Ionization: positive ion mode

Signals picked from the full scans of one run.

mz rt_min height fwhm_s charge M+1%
563.320 4.11 1.9e4 2 - -
568.853 4.12 6.5e4 2 - -
837.020 4.12 6.2e4 2 - -
565.530 4.12 6.1e4 2 - -
676.393 4.12 5.5e4 2 1 61
838.262 4.12 5.4e4 2 2 134
562.527 4.12 5.3e4 1 - -
671.008 4.12 5.3e4 2 - -
670.413 4.12 5.2e4 3 - -
561.177 4.12 4.5e4 2 - -
659.805 4.12 4.5e4 1 - -
679.415 4.12 4.3e4 8 - -
557.346 4.12 4.2e4 2 - -
839.751 4.12 4.0e4 2 - -
676.590 4.12 3.6e4 2 - -
840.000 4.12 3.3e4 1 - -
660.004 4.12 3.2e4 2 - -
570.032 4.12 3.1e4 2 - -
553.022 4.12 3.0e4 2 - -
582.850 4.12 2.8e4 2 - -
567.326 4.12 2.8e4 1 - -
678.193 4.12 2.6e4 1 - -
570.177 4.12 6.7e4 1 3 78
572.858 4.12 6.3e4 1 - -
679.813 4.12 6.0e4 2 1 65
848.029 4.12 6.0e4 1 - -
569.175 4.12 5.5e4 2 - -
674.023 4.12 5.5e4 2 - -
849.270 4.12 5.5e4 2 2 121
682.829 4.12 5.5e4 2 - -
566.844 4.12 5.1e4 2 - -
569.854 4.12 4.7e4 1 - -
685.198 4.12 4.2e4 1 - -
583.836 4.12 4.0e4 2 - -
575.678 4.12 3.8e4 2 - -
850.757 4.12 3.7e4 1 - -
577.333 4.12 3.7e4 2 - -
685.395 4.12 3.7e4 2 - -
563.671 4.12 3.5e4 2 - -
676.191 4.12 3.5e4 2 - -
679.595 4.12 3.2e4 2 - -
574.828 4.12 2.8e4 1 - -
687.197 4.12 2.7e4 1 - -
680.394 4.12 2.3e4 1 - -
686.999 4.12 2.3e4 1 - -
860.774 4.13 6.7e4 2 - -
687.626 4.13 6.5e4 2 - -
687.830 4.13 6.4e4 1 - -
570.348 4.13 5.7e4 2 - -
859.035 4.13 5.7e4 2 2 145
691.633 4.13 4.4e4 2 - -
688.619 4.13 4.3e4 2 - -
560.346 4.13 3.6e4 2 - -
581.835 4.13 3.1e4 1 - -
561.843 4.13 3.0e4 1 - -
578.331 4.13 3.0e4 1 - -
684.993 4.13 2.6e4 1 - -
689.397 4.13 2.5e4 2 - -
581.348 4.13 6.8e4 2 3 86
871.529 4.13 6.1e4 2 - -
696.634 4.13 5.4e4 2 - -
870.793 4.13 5.2e4 2 - -
701.432 4.13 5.1e4 2 - -
590.190 4.13 4.6e4 2 - -
584.687 4.13 4.5e4 2 3 165
578.036 4.13 4.4e4 2 - -
871.280 4.13 4.4e4 2 2 126
697.626 4.13 4.0e4 1 - -
584.835 4.13 3.8e4 2 2 59
589.337 4.13 3.0e4 1 - -
693.799 4.13 2.8e4 1 - -
872.774 4.13 2.7e4 1 - -
855.522 4.13 2.5e4 4 - -
696.431 4.14 6.3e4 2 1 63
591.187 4.14 6.0e4 3 - -
579.366 4.14 5.4e4 2 - -
582.180 4.14 5.4e4 2 - -
882.533 4.14 5.4e4 2 2 63
702.228 4.14 4.9e4 2 - -
709.243 4.14 4.4e4 2 - -
705.440 4.14 4.2e4 1 - -
710.236 4.14 4.1e4 1 - -
700.440 4.14 3.9e4 2 - -
881.045 4.14 3.9e4 1 2 158
599.344 4.14 3.5e4 2 - -
635.390 4.14 3.3e4 2 - -
592.191 4.14 5.9e4 1 3 103
592.362 4.14 5.5e4 1 - -
597.193 4.14 5.5e4 2 2 78
590.546 4.14 5.3e4 2 - -
592.690 4.14 5.2e4 2 2 86
582.355 4.14 4.9e4 5 - -
612.203 4.14 4.7e4 2 - -
711.414 4.14 4.1e4 2 - -
503.311 4.14 3.6e4 5 - -
892.049 4.14 3.6e4 1 2 160
596.342 4.14 3.3e4 2 2 80
711.813 4.14 3.3e4 1 - -
597.869 4.14 3.2e4 1 - -
516.318 4.14 2.7e4 5 - -
899.545 4.14 2.0e4 3 - -
603.534 4.15 6.1e4 2 - -
606.554 4.15 5.6e4 2 - -
726.055 4.15 5.6e4 2 - -
603.052 4.15 5.5e4 2 - -
903.310 4.15 5.5e4 2 - -
903.557 4.15 5.4e4 2 - -
603.696 4.15 5.1e4 2 2 101
599.869 4.15 4.8e4 1 - -
601.376 4.15 4.7e4 2 - -
723.443 4.15 4.5e4 7 - -
600.050 4.15 4.4e4 2 - -
604.554 4.15 3.6e4 1 - -
893.298 4.15 3.5e4 1 2 149
610.353 4.15 3.4e4 1 - -
904.302 4.15 3.3e4 1 2 140
600.192 4.15 3.3e4 1 - -
606.846 4.15 3.2e4 1 - -
720.416 4.15 3.1e4 1 - -
503.305 4.15 3.0e4 9 - -
309.191 4.15 3.0e4 7 - -
607.037 4.15 5.5e4 2 - -
613.202 4.15 5.5e4 2 3 169
904.547 4.15 5.0e4 2 - -
914.815 4.15 3.5e4 2 - -
618.358 4.15 3.3e4 1 2 78
621.358 4.15 3.2e4 2 - -
524.611 4.15 3.1e4 2 - -
622.358 4.15 2.5e4 2 - -
287.177 4.15 2.2e4 3 - -
735.461 4.16 6.7e4 2 - -
914.321 4.16 6.6e4 2 - -
745.259 4.16 5.8e4 2 - -
914.569 4.16 5.5e4 2 - -
734.859 4.16 5.3e4 2 - -
925.573 4.16 5.2e4 2 1 79
221.138 4.16 5.1e4 7 - -
612.562 4.16 5.1e4 2 - -
925.319 4.16 5.0e4 2 2 72
915.559 4.16 4.9e4 1 - -
243.152 4.16 4.6e4 4 - -
736.849 4.16 4.6e4 1 - -
177.112 4.16 4.2e4 7 - -
745.458 4.16 4.0e4 2 - -
915.806 4.16 3.9e4 2 - -
199.125 4.16 3.1e4 7 - -
532.467 4.16 3.0e4 1 - -
494.302 4.16 2.4e4 5 - -
627.392 4.16 6.4e4 1 - -
744.659 4.16 6.1e4 2 - -
753.072 4.16 5.5e4 2 - -
621.562 4.16 5.1e4 1 2 91
614.559 4.16 5.1e4 2 - -
619.208 4.16 5.0e4 2 - -
629.054 4.16 5.0e4 2 - -
619.060 4.16 4.8e4 2 - -
604.370 4.16 4.7e4 2 - -
936.580 4.16 4.7e4 2 - -
265.163 4.16 4.6e4 7 - -
538.615 4.16 4.5e4 2 - -
543.769 4.16 4.2e4 2 - -
615.200 4.16 4.0e4 1 - -
743.666 4.16 3.9e4 1 - -
745.653 4.16 3.8e4 2 - -
627.863 4.16 3.7e4 2 - -
538.053 4.16 3.7e4 1 - -
133.085 4.16 3.6e4 7 - -
937.818 4.16 3.6e4 1 - -
746.254 4.16 3.5e4 1 - -
538.470 4.16 3.4e4 2 - -
535.607 4.16 3.4e4 1 - -
532.184 4.16 2.7e4 1 - -
628.862 4.16 2.7e4 2 - -
353.217 4.16 2.5e4 4 - -
549.774 4.17 6.8e4 2 - -
629.217 4.17 6.3e4 2 - -
543.483 4.17 6.0e4 2 - -
544.193 4.17 5.7e4 2 - -
754.065 4.17 5.4e4 1 - -
754.659 4.17 5.1e4 2 - -
544.336 4.17 5.0e4 2 - -
635.074 4.17 4.7e4 2 - -
550.070 4.17 4.6e4 2 - -
947.337 4.17 4.5e4 1 - -
543.622 4.17 4.5e4 2 - -
538.328 4.17 4.4e4 4 - -
947.583 4.17 4.3e4 1 - -
752.472 4.17 4.1e4 1 - -
544.050 4.17 4.0e4 1 - -
937.572 4.17 3.9e4 1 - -
551.190 4.17 3.8e4 2 - -
549.073 4.17 3.7e4 1 - -
948.827 4.17 3.6e4 1 - -
544.622 4.17 2.9e4 1 - -
549.921 4.17 6.7e4 2 - -
770.485 4.17 6.4e4 2 - -
644.740 4.17 6.0e4 2 - -
642.231 4.17 5.8e4 2 2 91
556.628 4.17 5.8e4 2 - -
761.877 4.17 5.7e4 2 - -
